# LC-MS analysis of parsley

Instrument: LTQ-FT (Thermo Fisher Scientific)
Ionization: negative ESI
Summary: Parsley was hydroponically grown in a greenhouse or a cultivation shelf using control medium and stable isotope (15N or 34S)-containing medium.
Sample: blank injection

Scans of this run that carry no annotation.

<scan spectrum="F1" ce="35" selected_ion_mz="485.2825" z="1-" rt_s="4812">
<mzs>471.3484 470.3699 469.3981 430.3039 429.3480 428.2774 422.3875 421.3404 281.2218 280.1870</mzs>
<intensities>38 100 56 25 33 21 37 25 23 40</intensities>
</scan>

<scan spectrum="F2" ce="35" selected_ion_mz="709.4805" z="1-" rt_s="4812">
<mzs>689.9473 448.3527 447.2880 279.2621</mzs>
<intensities>3 6 19 100</intensities>
</scan>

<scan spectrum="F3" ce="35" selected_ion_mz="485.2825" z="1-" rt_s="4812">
<mzs>472.3744 471.3417 470.2919 469.2179 431.2323 430.3684 423.4002 282.1375 281.2355 280.1473</mzs>
<intensities>27 100 19 15 17 24 50 14 25 19</intensities>
</scan>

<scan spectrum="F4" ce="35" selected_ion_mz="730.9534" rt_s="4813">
<mzs>711.0400 688.7252 685.4499 649.1435 629.9879 554.8371 397.0945 381.1514 330.8826 255.3100</mzs>
<intensities>23 26 24 31 63 53 23 39 100 23</intensities>
</scan>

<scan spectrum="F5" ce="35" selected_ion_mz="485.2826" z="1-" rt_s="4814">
<mzs>471.3417 470.3438 469.3043 455.2697 429.3492 428.3321 422.5017 421.3640 413.2658 280.1881</mzs>
<intensities>8 61 100 7 34 24 11 42 7 47</intensities>
</scan>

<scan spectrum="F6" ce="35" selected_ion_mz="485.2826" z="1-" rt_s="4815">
<mzs>471.3296 470.3199 469.2892 430.2788 429.2674 428.2941 422.3969 421.4566 281.1452 280.1515</mzs>
<intensities>35 100 70 22 37 20 31 34 18 47</intensities>
</scan>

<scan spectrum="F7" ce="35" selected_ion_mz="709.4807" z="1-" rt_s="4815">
<mzs>447.2791 280.2778 279.2204</mzs>
<intensities>12 32 100</intensities>
</scan>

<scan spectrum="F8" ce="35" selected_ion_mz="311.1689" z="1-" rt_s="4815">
<mzs>293.2777 267.3134 249.2318 225.1664 212.1309 211.1434 197.1451 184.0609 182.9154 169.9186</mzs>
<intensities>30 5 4 3 4 7 7 13 100 6</intensities>
</scan>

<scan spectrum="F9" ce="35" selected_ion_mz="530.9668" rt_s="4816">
<mzs>513.2304 494.2595 471.4961 434.2687 382.1282 381.0402 330.9406 285.6953 281.0723 269.1293</mzs>
<intensities>32 36 35 34 29 31 100 26 68 31</intensities>
</scan>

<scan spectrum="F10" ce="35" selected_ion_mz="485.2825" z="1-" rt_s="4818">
<mzs>471.2747 470.3094 469.3083 430.3123 429.3215 428.3258 422.3984 421.4042 281.1706 280.2071</mzs>
<intensities>34 100 79 20 38 24 33 34 14 48</intensities>
</scan>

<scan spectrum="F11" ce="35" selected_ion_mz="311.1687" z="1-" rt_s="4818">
<mzs>293.2779 291.0626 279.1578 267.0774 247.1986 197.1877 183.9989 182.9521</mzs>
<intensities>31 4 4 9 5 6 11 100</intensities>
</scan>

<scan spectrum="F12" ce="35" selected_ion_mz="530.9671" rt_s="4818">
<mzs>513.2975 496.4763 495.3945 487.3152 485.4804 484.3138 471.3896 381.1034 330.9791 281.0693</mzs>
<intensities>73 45 21 44 51 26 42 35 79 100</intensities>
</scan>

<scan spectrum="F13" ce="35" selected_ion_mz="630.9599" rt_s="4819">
<mzs>612.5084 586.9498 571.0085 557.4236 485.4544 460.3662 459.1863 432.3622 431.0267 425.4728</mzs>
<intensities>32 31 17 29 55 100 47 17 54 17</intensities>
</scan>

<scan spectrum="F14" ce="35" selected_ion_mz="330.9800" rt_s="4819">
<mzs>315.3106 313.3327 287.2082 285.0573 271.1999</mzs>
<intensities>3 100 3 6 3</intensities>
</scan>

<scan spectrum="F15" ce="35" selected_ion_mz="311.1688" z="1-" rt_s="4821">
<mzs>293.3069 279.0852 267.2855 238.9224 225.2514 197.2077 183.9603 182.9658 169.8736</mzs>
<intensities>31 4 5 3 5 6 13 100 5</intensities>
</scan>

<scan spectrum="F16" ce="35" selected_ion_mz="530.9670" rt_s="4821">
<mzs>513.3561 512.3393 494.3046 486.8500 467.1701 455.2444 434.3293 380.8186 330.9366 280.9425</mzs>
<intensities>43 54 64 67 29 54 29 44 89 100</intensities>
</scan>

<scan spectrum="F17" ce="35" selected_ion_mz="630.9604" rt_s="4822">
<mzs>613.4776 571.2023 494.4288 486.1193 485.3119 460.2532 459.2537 432.3995 331.1309 281.0448</mzs>
<intensities>26 25 24 27 48 100 30 39 25 64</intensities>
</scan>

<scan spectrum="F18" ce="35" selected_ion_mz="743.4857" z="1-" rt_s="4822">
<mzs>725.0595 701.6094 699.0519 680.9397 509.3887 508.3453 507.2559 277.2220</mzs>
<intensities>6 3 4 100 21 27 4 4</intensities>
</scan>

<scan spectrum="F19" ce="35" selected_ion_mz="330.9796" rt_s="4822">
<mzs>315.3291 313.3346 312.2658 286.9892</mzs>
<intensities>5 100 9 5</intensities>
</scan>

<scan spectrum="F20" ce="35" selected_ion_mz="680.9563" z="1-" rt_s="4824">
<mzs>644.3983 641.1961 636.3196 634.8089 593.5068 481.2858 431.1906 385.3309 381.0400 331.0830</mzs>
<intensities>72 61 94 77 66 100 72 67 68 76</intensities>
</scan>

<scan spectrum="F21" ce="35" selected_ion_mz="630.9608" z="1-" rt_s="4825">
<mzs>613.4721 612.4612 587.0255 584.6177 485.2896 461.3783 460.4285 434.4766 431.3594 281.0578</mzs>
<intensities>26 39 63 24 94 21 100 37 22 40</intensities>
</scan>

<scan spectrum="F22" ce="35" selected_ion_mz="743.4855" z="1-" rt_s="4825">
<mzs>727.8873 724.8989 701.0732 681.0101 509.3852 508.2928 507.4453 281.2397 278.1677</mzs>
<intensities>5 4 3 100 15 22 16 5 4</intensities>
</scan>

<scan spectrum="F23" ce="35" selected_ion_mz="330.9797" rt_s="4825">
<mzs>313.3265 287.0115 285.2205</mzs>
<intensities>100 6 4</intensities>
</scan>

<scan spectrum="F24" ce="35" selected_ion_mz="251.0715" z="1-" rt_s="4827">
<mzs>236.0729 232.9094 230.9190 223.1384 222.0408 215.0101 207.7785 206.7576 178.9375 162.1795</mzs>
<intensities>21 67 28 100 58 20 72 61 10 9</intensities>
</scan>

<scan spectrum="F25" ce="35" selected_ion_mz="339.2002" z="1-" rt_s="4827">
<mzs>321.2656 295.2557 275.2571 254.1929 239.1273 225.2253 197.0088 184.0647 183.0405 170.0276</mzs>
<intensities>49 25 16 4 7 7 8 9 100 4</intensities>
</scan>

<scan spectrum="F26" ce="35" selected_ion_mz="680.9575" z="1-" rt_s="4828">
<mzs>663.2866 662.4857 642.1968 626.5171 557.2954 480.9426 447.9362 380.8677 331.3356 281.0904</mzs>
<intensities>77 46 42 44 40 100 38 79 73 38</intensities>
</scan>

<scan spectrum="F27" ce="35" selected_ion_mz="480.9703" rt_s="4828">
<mzs>464.1614 463.1974 462.1552 461.1543 437.3700 436.5315 380.9648 375.4183 330.9309 281.1024</mzs>
<intensities>28 100 40 24 77 30 20 24 24 45</intensities>
</scan>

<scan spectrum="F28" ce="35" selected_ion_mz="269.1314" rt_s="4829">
<mzs>251.0900 248.9528 241.0960 238.9061 227.1575 224.7580 209.2196 207.2312 187.1820 157.0785</mzs>
<intensities>100 5 8 7 10 33 17 17 5 5</intensities>
</scan>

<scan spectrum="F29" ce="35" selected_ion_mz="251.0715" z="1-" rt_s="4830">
<mzs>236.2461 235.1996 232.9980 231.1376 223.1225 221.9388 209.1347 208.1837 207.1640 195.1496</mzs>
<intensities>33 24 34 22 19 18 48 20 100 41</intensities>
</scan>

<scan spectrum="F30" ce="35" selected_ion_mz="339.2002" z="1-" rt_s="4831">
<mzs>322.2703 321.3369 295.1866 268.2780 225.2047 197.2115 184.0512 183.0604 170.0053</mzs>
<intensities>3 49 18 4 4 6 16 100 8</intensities>
</scan>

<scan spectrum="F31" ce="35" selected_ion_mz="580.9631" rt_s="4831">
<mzs>563.3593 552.0660 536.5143 535.2077 523.4619 521.6459 493.5009 431.0123 381.0646 281.0167</mzs>
<intensities>87 41 36 54 31 30 25 100 31 33</intensities>
</scan>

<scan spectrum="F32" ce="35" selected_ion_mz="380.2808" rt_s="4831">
<mzs>363.3720 362.3406 352.3112 345.3719 335.2873 327.4042 319.3514</mzs>
<intensities>50 30 7 26 100 8 87</intensities>
</scan>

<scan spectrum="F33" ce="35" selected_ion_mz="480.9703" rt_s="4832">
<mzs>463.8322 462.9797 437.4803 436.4709 434.1663 421.2166 391.3367 331.0637 281.0988 245.1363</mzs>
<intensities>67 84 31 39 50 19 24 91 100 27</intensities>
</scan>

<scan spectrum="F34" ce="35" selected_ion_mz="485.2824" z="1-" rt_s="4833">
<mzs>472.4004 471.3596 470.4397 431.3851 430.3009 429.3549 423.3717 415.1252 281.1809 280.1981</mzs>
<intensities>52 100 25 35 27 12 30 10 23 14</intensities>
</scan>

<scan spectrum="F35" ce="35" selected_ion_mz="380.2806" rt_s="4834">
<mzs>363.2624 362.2156 352.3697 345.4151 336.4011 335.3157 327.3420 319.3670</mzs>
<intensities>53 23 5 26 4 100 20 93</intensities>
</scan>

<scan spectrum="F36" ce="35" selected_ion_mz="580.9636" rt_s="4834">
<mzs>563.4309 561.8508 552.9203 534.3585 523.4236 492.8997 381.0480 332.0659 331.1013 318.9666</mzs>
<intensities>42 34 24 38 39 30 100 23 70 28</intensities>
</scan>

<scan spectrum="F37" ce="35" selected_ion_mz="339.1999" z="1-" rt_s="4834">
<mzs>323.3661 321.3528 295.2908 271.1421 225.0273 197.2133 184.0696 182.9820 170.0301</mzs>
<intensities>9 40 8 3 4 7 7 100 5</intensities>
</scan>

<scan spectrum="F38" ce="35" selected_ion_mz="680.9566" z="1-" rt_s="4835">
<mzs>635.3049 613.9088 603.4183 590.4592 522.4000 431.9860 418.8095 351.2832 281.0712 255.2878</mzs>
<intensities>63 26 32 31 20 22 26 24 100 19</intensities>
</scan>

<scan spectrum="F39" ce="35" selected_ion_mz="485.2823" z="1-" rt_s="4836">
<mzs>471.3762 470.3130 469.2852 429.2771 428.3037 427.4448 422.4414 421.3753 281.1737 280.1612</mzs>
<intensities>9 61 100 39 25 7 12 47 7 47</intensities>
</scan>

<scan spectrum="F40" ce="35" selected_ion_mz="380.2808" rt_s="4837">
<mzs>363.3860 362.3357 352.3292 345.3511 336.1364 335.2682 327.3415 319.3474 291.3490</mzs>
<intensities>55 28 5 18 3 92 24 100 6</intensities>
</scan>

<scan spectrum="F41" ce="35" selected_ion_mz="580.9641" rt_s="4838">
<mzs>563.5390 562.2426 545.0740 541.3256 523.0828 513.1218 414.9988 381.0073 353.2266 331.1376</mzs>
<intensities>67 40 23 30 22 24 42 100 24 22</intensities>
</scan>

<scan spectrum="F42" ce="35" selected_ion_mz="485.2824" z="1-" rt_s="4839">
<mzs>470.3315 469.3262 455.2695 430.3444 429.2828 428.2925 427.3111 422.4821 421.3748 280.1600</mzs>
<intensities>60 100 8 8 34 24 7 12 45 43</intensities>
</scan>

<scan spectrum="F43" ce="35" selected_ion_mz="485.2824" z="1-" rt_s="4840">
<mzs>471.3218 470.3485 469.3118 430.3494 429.3169 428.3345 422.4271 421.3531 281.2291 280.2123</mzs>
<intensities>30 100 83 17 44 24 29 36 15 49</intensities>
</scan>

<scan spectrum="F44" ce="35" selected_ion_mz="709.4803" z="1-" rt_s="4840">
<mzs>664.2171 448.2924 447.2660 280.2309 279.2260</mzs>
<intensities>4 7 10 31 100</intensities>
</scan>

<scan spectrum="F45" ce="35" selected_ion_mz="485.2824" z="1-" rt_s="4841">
<mzs>472.3776 471.3174 470.3476 431.3964 430.3103 429.2613 423.4350 282.1256 281.2366 280.2251</mzs>
<intensities>48 100 33 26 29 20 44 16 19 20</intensities>
</scan>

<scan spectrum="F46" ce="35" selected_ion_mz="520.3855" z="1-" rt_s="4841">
<mzs>505.1835 503.0781 502.3986 484.2099 482.1293 476.1085 474.1868 413.9442</mzs>
<intensities>8 4 19 6 4 9 100 4</intensities>
</scan>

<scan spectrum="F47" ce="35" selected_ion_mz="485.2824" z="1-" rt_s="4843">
<mzs>471.3521 470.3176 469.3209 429.2566 428.2633 427.3402 422.4786 421.3883 413.2294 280.1659</mzs>
<intensities>9 66 100 35 24 7 12 47 7 46</intensities>
</scan>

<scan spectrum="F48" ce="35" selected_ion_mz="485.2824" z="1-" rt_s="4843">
<mzs>471.3331 470.3185 469.3159 430.2306 429.3188 428.4801 422.4391 421.4012 281.2177 280.1846</mzs>
<intensities>32 100 88 18 37 31 31 42 17 47</intensities>
</scan>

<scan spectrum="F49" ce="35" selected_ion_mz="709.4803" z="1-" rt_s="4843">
<mzs>678.3054 448.4490 447.3442 280.3061 279.2103</mzs>
<intensities>3 3 11 32 100</intensities>
</scan>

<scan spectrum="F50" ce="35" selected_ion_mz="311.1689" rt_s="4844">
<mzs>293.2857 291.1543 269.2668 247.2886 239.2411 211.1583 184.1522 182.9642 171.0890 169.8839</mzs>
<intensities>53 5 5 7 5 5 11 100 5 6</intensities>
</scan>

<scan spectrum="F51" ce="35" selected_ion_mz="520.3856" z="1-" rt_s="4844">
<mzs>505.3043 504.2794 503.5845 502.5966 491.8195 482.2404 477.4136 476.3085 474.1970 282.7961</mzs>
<intensities>5 5 4 13 3 4 5 4 100 7</intensities>
</scan>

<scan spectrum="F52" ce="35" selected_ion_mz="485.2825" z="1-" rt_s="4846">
<mzs>471.3613 470.2816 469.2640 430.3517 429.2823 428.3594 422.3549 421.4146 281.1560 280.1463</mzs>
<intensities>42 100 64 24 37 21 35 29 18 42</intensities>
</scan>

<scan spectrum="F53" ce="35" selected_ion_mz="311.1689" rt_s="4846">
<mzs>293.2724 267.1324 249.2918 247.3103 239.2582 197.1042 184.0566 182.9712 171.1391 169.8623</mzs>
<intensities>44 6 6 6 6 7 14 100 5 5</intensities>
</scan>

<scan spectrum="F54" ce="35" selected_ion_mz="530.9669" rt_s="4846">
<mzs>513.0392 495.5128 494.3223 485.2282 480.7835 475.4814 463.2401 380.9520 331.0007 281.0602</mzs>
<intensities>81 24 42 54 21 22 26 50 100 54</intensities>
</scan>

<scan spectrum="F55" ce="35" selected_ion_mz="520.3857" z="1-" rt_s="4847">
<mzs>504.4738 503.2147 502.4081 484.0793 482.3045 477.2230 476.4922 474.2256 283.3394</mzs>
<intensities>3 9 18 9 6 4 19 100 68</intensities>
</scan>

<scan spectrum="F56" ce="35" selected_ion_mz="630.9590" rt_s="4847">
<mzs>612.5228 587.1703 571.3896 568.9803 565.1633 485.3928 431.0710 388.1478 330.8130 281.1733</mzs>
<intensities>17 29 12 13 17 100 17 12 13 31</intensities>
</scan>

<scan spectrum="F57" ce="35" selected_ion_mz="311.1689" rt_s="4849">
<mzs>293.2343 269.2202 267.2823 239.1362 201.1005 197.1711 184.0399 183.0258 171.1330 169.8469</mzs>
<intensities>53 5 11 5 4 7 12 100 9 8</intensities>
</scan>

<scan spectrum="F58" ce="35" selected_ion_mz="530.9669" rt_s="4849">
<mzs>513.2650 494.2255 487.2625 434.2455 381.0159 331.0020 287.2204 281.0202 271.1201 268.9424</mzs>
<intensities>28 31 45 39 41 53 28 100 27 47</intensities>
</scan>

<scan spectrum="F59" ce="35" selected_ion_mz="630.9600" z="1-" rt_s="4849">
<mzs>612.3711 611.0374 607.5308 587.1061 584.5021 485.3501 456.3251 431.2029 331.1362 280.9273</mzs>
<intensities>10 7 6 45 17 100 10 7 14 15</intensities>
</scan>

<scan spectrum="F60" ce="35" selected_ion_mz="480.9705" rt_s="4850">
<mzs>471.8189 463.4452 462.4654 437.3714 436.0872 419.4687 331.1505 281.0735 245.2428 168.9937</mzs>
<intensities>28 67 95 53 50 35 31 100 51 38</intensities>
</scan>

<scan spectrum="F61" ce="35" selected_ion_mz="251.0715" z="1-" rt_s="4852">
<mzs>235.1861 233.0873 223.1555 209.0863 207.0412 206.1659 193.1122 125.1351 93.9431</mzs>
<intensities>42 48 45 5 100 12 29 8 7</intensities>
</scan>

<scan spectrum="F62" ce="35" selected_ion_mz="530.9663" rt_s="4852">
<mzs>519.2026 512.9941 501.1581 486.9387 485.2558 484.4302 471.3510 434.4070 331.0134 281.0060</mzs>
<intensities>68 68 100 87 47 48 45 47 80 81</intensities>
</scan>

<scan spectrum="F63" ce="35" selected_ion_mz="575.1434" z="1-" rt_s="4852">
<mzs>557.4474 556.7550 539.1212 531.1168 528.9893 519.1332 501.2489 487.1264 475.3913 457.4605</mzs>
<intensities>5 4 7 100 6 8 18 4 5 3</intensities>
</scan>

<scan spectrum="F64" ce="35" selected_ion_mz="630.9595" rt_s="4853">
<mzs>612.4957 587.1306 585.2788 584.1409 486.3985 485.3215 431.3997 376.0443 281.1511 230.9763</mzs>
<intensities>8 100 20 23 10 66 9 11 22 9</intensities>
</scan>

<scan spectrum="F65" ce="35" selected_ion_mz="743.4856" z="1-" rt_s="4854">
<mzs>706.9482 699.1190 681.0016 509.3644 508.4633 507.6156</mzs>
<intensities>3 4 100 17 40 10</intensities>
</scan>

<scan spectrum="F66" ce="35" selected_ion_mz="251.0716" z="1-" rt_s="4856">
<mzs>233.2836 231.0574 222.0621 208.1308 207.2355 205.1349 183.2012 165.0082 151.0271 125.0787</mzs>
<intensities>97 22 55 28 100 18 30 21 17 40</intensities>
</scan>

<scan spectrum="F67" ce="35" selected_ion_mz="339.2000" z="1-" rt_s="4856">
<mzs>323.2190 321.2817 295.1740 275.2170 239.1887 198.1034 197.0266 184.0071 183.0084 169.9769</mzs>
<intensities>7 33 6 4 7 3 6 6 100 7</intensities>
</scan>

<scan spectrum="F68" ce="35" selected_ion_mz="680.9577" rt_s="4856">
<mzs>661.2500 642.6442 634.4845 623.5758 618.8389 531.0872 381.1892 331.1810 281.0477 265.1802</mzs>
<intensities>87 34 71 40 64 51 100 74 31 31</intensities>
</scan>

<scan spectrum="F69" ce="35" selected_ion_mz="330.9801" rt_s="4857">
<mzs>313.3097 312.1420 296.2437 287.3278 235.1533 213.2409</mzs>
<intensities>100 11 3 3 4 3</intensities>
</scan>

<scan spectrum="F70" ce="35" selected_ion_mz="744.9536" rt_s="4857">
<mzs>681.0101 508.3475 507.3261 416.2784 280.3082 277.2758</mzs>
<intensities>43 100 62 3 8 5</intensities>
</scan>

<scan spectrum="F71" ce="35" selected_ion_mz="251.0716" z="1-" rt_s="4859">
<mzs>233.1036 223.0633 222.0415 209.1524 207.2498 206.2277 189.1009 183.1844 160.9235 97.0934</mzs>
<intensities>25 90 34 19 100 30 17 10 13 32</intensities>
</scan>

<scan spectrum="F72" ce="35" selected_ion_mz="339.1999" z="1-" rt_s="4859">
<mzs>321.3046 295.1049 275.2299 239.0790 225.1104 198.0667 196.9909 184.0390 182.9739 170.0211</mzs>
<intensities>39 13 8 5 5 7 6 8 100 11</intensities>
</scan>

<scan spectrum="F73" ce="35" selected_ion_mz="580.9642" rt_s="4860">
<mzs>563.4716 562.7562 551.4965 537.3207 534.2426 490.0054 461.1639 381.0612 330.9186 269.1927</mzs>
<intensities>100 48 20 26 32 20 20 45 46 21</intensities>
</scan>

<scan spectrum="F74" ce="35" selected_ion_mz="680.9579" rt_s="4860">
<mzs>663.3745 662.1719 661.5263 660.8289 637.6297 635.1585 620.2609 381.0800 331.1850 269.0537</mzs>
<intensities>69 100 62 58 60 47 59 89 73 53</intensities>
</scan>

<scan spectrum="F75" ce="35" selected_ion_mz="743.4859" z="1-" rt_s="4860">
<mzs>681.0205 509.4451 508.3922 507.3750 278.3474</mzs>
<intensities>100 15 27 16 6</intensities>
</scan>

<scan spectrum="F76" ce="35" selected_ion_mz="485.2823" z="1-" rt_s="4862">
<mzs>472.2801 471.4101 470.4595 431.2823 430.2359 429.3889 423.5115 422.3648 281.1655 280.1053</mzs>
<intensities>46 100 75 24 52 26 57 30 25 26</intensities>
</scan>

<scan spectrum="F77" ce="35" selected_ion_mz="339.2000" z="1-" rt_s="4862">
<mzs>323.2070 321.2744 295.2462 275.2363 239.0671 198.0280 197.0316 183.9909 182.9010 169.9919</mzs>
<intensities>9 29 15 6 5 5 9 14 100 7</intensities>
</scan>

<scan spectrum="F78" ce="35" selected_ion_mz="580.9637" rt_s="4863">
<mzs>563.6175 562.5903 545.4733 541.1012 516.8429 483.8928 381.1931 330.9932 318.9136 281.0291</mzs>
<intensities>24 26 30 28 20 40 75 100 30 54</intensities>
</scan>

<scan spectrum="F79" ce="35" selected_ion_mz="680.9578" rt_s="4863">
<mzs>665.6302 645.3361 642.0121 636.4550 635.2899 612.8134 574.2300 539.7176 380.9861 269.0012</mzs>
<intensities>57 64 53 81 100 92 56 53 72 57</intensities>
</scan>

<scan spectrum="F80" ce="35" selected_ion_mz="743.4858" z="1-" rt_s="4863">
<mzs>727.6527 725.1907 680.8978 509.3840 508.3771 507.2914</mzs>
<intensities>3 5 100 22 23 21</intensities>
</scan>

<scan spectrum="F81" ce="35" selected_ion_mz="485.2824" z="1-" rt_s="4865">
<mzs>471.3350 470.3551 469.3001 455.3287 429.3296 428.3099 422.5170 421.3843 413.2507 280.2034</mzs>
<intensities>8 66 100 7 34 26 11 45 7 52</intensities>
</scan>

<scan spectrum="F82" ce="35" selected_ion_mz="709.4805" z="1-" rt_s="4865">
<mzs>448.3462 447.3097 280.2584 279.2415</mzs>
<intensities>10 12 43 100</intensities>
</scan>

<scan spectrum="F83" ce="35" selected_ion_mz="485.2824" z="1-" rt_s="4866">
<mzs>472.3897 471.3504 470.4152 431.4411 430.4058 429.3035 422.3878 282.2570 281.3215 280.2750</mzs>
<intensities>42 100 56 27 39 28 18 8 22 17</intensities>
</scan>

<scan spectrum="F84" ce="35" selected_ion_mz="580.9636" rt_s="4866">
<mzs>562.5744 545.1339 541.1133 537.2773 521.3733 490.5342 381.0093 331.0252 281.1292 269.0679</mzs>
<intensities>86 67 45 40 60 38 100 68 92 67</intensities>
</scan>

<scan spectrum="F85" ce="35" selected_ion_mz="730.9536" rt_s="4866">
<mzs>694.1408 687.4140 684.4492 667.6052 663.0452 613.1221 530.9503 484.7371 429.3816 330.9637</mzs>
<intensities>25 23 100 17 38 28 26 16 19 17</intensities>
</scan>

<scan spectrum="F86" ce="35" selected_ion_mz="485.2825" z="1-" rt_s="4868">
<mzs>471.4017 470.3513 469.3334 455.3330 430.3683 429.2857 428.2257 422.3782 421.3306 280.1820</mzs>
<intensities>8 66 100 7 6 33 23 11 47 51</intensities>
</scan>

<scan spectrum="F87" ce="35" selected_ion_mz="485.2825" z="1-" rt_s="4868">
<mzs>471.3416 470.2926 469.3286 430.2870 429.3217 428.4741 422.4484 421.4328 281.1841 280.2105</mzs>
<intensities>34 100 88 21 38 34 33 37 18 53</intensities>
</scan>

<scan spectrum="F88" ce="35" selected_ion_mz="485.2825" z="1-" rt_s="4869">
<mzs>472.3975 471.3621 470.2776 431.2884 430.3492 429.3307 423.4051 282.1529 281.1729 280.1607</mzs>
<intensities>46 100 34 27 31 13 39 16 22 13</intensities>
</scan>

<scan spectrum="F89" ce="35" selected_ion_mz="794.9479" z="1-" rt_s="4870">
<mzs>775.1237 748.4897 731.0505 690.9895 665.0046 538.3449 524.8040</mzs>
<intensities>11 44 100 5 3 4 5</intensities>
</scan>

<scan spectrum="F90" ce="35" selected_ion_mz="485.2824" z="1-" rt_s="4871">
<mzs>471.4389 470.3040 469.2963 455.2497 430.3909 429.2998 428.3671 422.4305 421.3954 280.1703</mzs>
<intensities>9 57 100 7 7 39 24 10 43 47</intensities>
</scan>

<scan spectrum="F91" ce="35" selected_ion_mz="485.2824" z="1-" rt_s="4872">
<mzs>471.3788 470.3529 469.2751 430.3193 429.3250 428.2961 422.3983 421.3748 281.2431 280.1645</mzs>
<intensities>31 100 54 21 37 18 32 25 17 44</intensities>
</scan>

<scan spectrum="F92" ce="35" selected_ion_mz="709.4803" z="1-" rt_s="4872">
<mzs>448.3608 447.3188 280.2450 279.2341</mzs>
<intensities>6 17 37 100</intensities>
</scan>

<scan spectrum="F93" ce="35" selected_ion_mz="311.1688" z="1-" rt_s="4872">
<mzs>293.1425 279.0772 269.1066 267.2109 247.1625 225.0978 212.0098 197.0905 183.9604 183.0827</mzs>
<intensities>30 4 3 8 5 4 4 6 9 100</intensities>
</scan>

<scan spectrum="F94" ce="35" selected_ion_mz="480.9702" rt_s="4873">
<mzs>463.2667 462.4632 437.4929 436.7274 434.2484 419.4651 330.9574 281.1111 168.9434 152.8798</mzs>
<intensities>34 47 43 100 32 88 67 76 44 31</intensities>
</scan>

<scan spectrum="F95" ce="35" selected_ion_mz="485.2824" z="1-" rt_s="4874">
<mzs>471.3084 470.3111 469.2646 430.3201 429.2818 428.3104 422.3758 421.3874 281.2048 280.1574</mzs>
<intensities>42 100 40 22 30 14 39 20 20 32</intensities>
</scan>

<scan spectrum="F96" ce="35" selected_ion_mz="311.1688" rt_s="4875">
<mzs>293.3376 279.3043 267.2004 239.1485 225.1278 211.2554 197.1958 184.0708 182.9901 169.9871</mzs>
<intensities>32 5 4 6 4 4 4 10 100 5</intensities>
</scan>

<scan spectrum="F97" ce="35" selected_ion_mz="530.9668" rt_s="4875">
<mzs>513.3394 494.2435 486.4671 435.2607 434.5007 380.9954 331.0055 319.2662 280.9817 255.9778</mzs>
<intensities>31 54 52 24 100 45 73 27 86 26</intensities>
</scan>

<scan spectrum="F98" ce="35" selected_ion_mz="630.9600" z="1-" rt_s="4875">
<mzs>613.1141 612.2703 586.5504 499.4702 486.5536 485.5416 437.0666 381.0818 331.0569 281.2125</mzs>
<intensities>30 20 42 18 26 100 20 35 27 19</intensities>
</scan>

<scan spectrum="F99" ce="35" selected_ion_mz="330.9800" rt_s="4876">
<mzs>315.3060 313.2724 312.2802 287.1956</mzs>
<intensities>5 100 11 4</intensities>
</scan>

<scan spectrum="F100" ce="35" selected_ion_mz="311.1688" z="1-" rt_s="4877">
<mzs>311.1682 293.3323 267.2144 265.1963 247.2369 212.0897 196.9956 184.0356 182.9183 170.0344</mzs>
<intensities>22 30 8 3 4 4 4 9 100 6</intensities>
</scan>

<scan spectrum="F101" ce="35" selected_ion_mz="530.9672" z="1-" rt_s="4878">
<mzs>513.2993 511.1259 494.4060 487.3784 473.3961 408.3218 381.0406 331.1301 281.0073 219.0125</mzs>
<intensities>61 37 23 26 41 25 41 63 100 40</intensities>
</scan>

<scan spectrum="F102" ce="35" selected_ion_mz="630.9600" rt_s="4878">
<mzs>613.0879 587.2565 584.9780 526.8717 485.3377 480.9490 431.2072 380.9612 331.0655 281.0403</mzs>
<intensities>34 47 52 24 100 32 17 63 37 42</intensities>
</scan>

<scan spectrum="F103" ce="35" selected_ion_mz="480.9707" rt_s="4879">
<mzs>463.4201 462.4000 437.4111 436.6572 434.5331 331.1121 281.0427 245.1881 219.0788 169.0072</mzs>
<intensities>65 31 71 100 30 87 36 37 30 28</intensities>
</scan>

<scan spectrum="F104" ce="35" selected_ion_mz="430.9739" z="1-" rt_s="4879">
<mzs>413.2311 412.2130 403.1495 385.3335 371.3695 280.9980 231.1193 201.8470 199.0379 169.1064</mzs>
<intensities>95 100 15 16 19 58 34 17 19 41</intensities>
</scan>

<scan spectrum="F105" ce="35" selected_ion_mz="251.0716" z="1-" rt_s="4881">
<mzs>251.0709 234.9427 233.0624 223.2829 222.0847 219.2423 215.1369 211.2178 209.2003 207.0737</mzs>
<intensities>100 10 19 16 7 5 5 4 10 22</intensities>
</scan>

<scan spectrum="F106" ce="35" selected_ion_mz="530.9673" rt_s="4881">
<mzs>513.5650 512.1228 499.8465 471.4513 469.4378 381.0987 331.0507 280.8865 269.0539 168.9265</mzs>
<intensities>22 29 19 29 19 43 100 80 22 22</intensities>
</scan>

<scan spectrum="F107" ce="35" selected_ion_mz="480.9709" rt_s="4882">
<mzs>463.3613 462.0819 437.4830 436.4051 435.4763 419.4868 393.4212 331.0757 281.0678 168.9492</mzs>
<intensities>100 77 73 29 38 32 53 40 39 45</intensities>
</scan>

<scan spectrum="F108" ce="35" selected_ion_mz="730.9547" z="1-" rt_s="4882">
<mzs>712.0963 694.4197 663.3268 646.3206 639.1907 559.1706 543.5713 471.3437 293.0266 281.2294</mzs>
<intensities>51 36 100 72 72 69 34 85 33 50</intensities>
</scan>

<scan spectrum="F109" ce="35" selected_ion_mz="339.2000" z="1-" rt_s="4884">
<mzs>323.2454 321.2327 295.2578 277.3450 239.1294 225.0858 197.0779 184.0692 182.9886 170.0429</mzs>
<intensities>6 42 9 3 3 6 8 11 100 9</intensities>
</scan>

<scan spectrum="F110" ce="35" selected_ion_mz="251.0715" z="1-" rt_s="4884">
<mzs>234.9465 233.1226 223.0269 209.2244 207.1018 206.1247 205.1381 195.0287 194.2116 182.9796</mzs>
<intensities>8 30 71 63 100 13 28 59 8 11</intensities>
</scan>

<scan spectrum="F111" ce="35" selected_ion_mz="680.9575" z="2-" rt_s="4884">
<mzs>663.8386 662.2908 645.1058 609.7972 603.1692 591.9210 529.2145 381.0790 369.0564 331.2142</mzs>
<intensities>57 63 49 73 62 48 100 85 51 85</intensities>
</scan>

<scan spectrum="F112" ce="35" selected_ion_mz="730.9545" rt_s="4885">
<mzs>726.9902 715.1408 712.8371 710.4164 707.4675 694.8143 687.2050 684.4222 614.9177 430.9216</mzs>
<intensities>21 50 100 19 26 22 30 58 19 19</intensities>
</scan>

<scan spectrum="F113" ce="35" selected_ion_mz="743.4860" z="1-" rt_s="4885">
<mzs>725.1487 681.0463 509.4082 508.2899 507.5087 413.0134 279.3404</mzs>
<intensities>5 100 23 22 23 4 5</intensities>
</scan>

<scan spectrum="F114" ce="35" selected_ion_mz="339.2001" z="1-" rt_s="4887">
<mzs>323.2691 321.2849 295.3152 268.1761 239.0629 198.0523 196.9977 184.0381 182.9418 170.0487</mzs>
<intensities>5 38 16 5 5 5 9 12 100 10</intensities>
</scan>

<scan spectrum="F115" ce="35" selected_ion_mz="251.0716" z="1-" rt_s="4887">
<mzs>235.1440 233.1759 223.0627 214.9271 209.2129 208.1409 207.0789 197.1593 177.2100 153.0374</mzs>
<intensities>17 55 43 23 41 56 100 12 13 14</intensities>
</scan>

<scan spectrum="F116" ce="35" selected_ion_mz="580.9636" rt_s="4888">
<mzs>563.4073 562.4214 537.4224 536.3181 534.3565 517.1349 413.4980 381.1280 330.8960 281.1320</mzs>
<intensities>73 57 45 69 35 37 32 59 54 100</intensities>
</scan>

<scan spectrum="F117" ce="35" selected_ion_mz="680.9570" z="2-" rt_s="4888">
<mzs>663.5482 644.3475 636.3921 634.4288 621.4108 619.9655 561.1605 430.9572 331.1130 280.9390</mzs>
<intensities>65 42 41 79 33 33 39 32 88 100</intensities>
</scan>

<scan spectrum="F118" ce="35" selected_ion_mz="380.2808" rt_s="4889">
<mzs>363.3420 362.2953 352.1136 345.3269 336.2989 335.2778 327.2308 319.3718 301.2807 225.2369</mzs>
<intensities>80 33 4 54 5 68 23 100 6 4</intensities>
</scan>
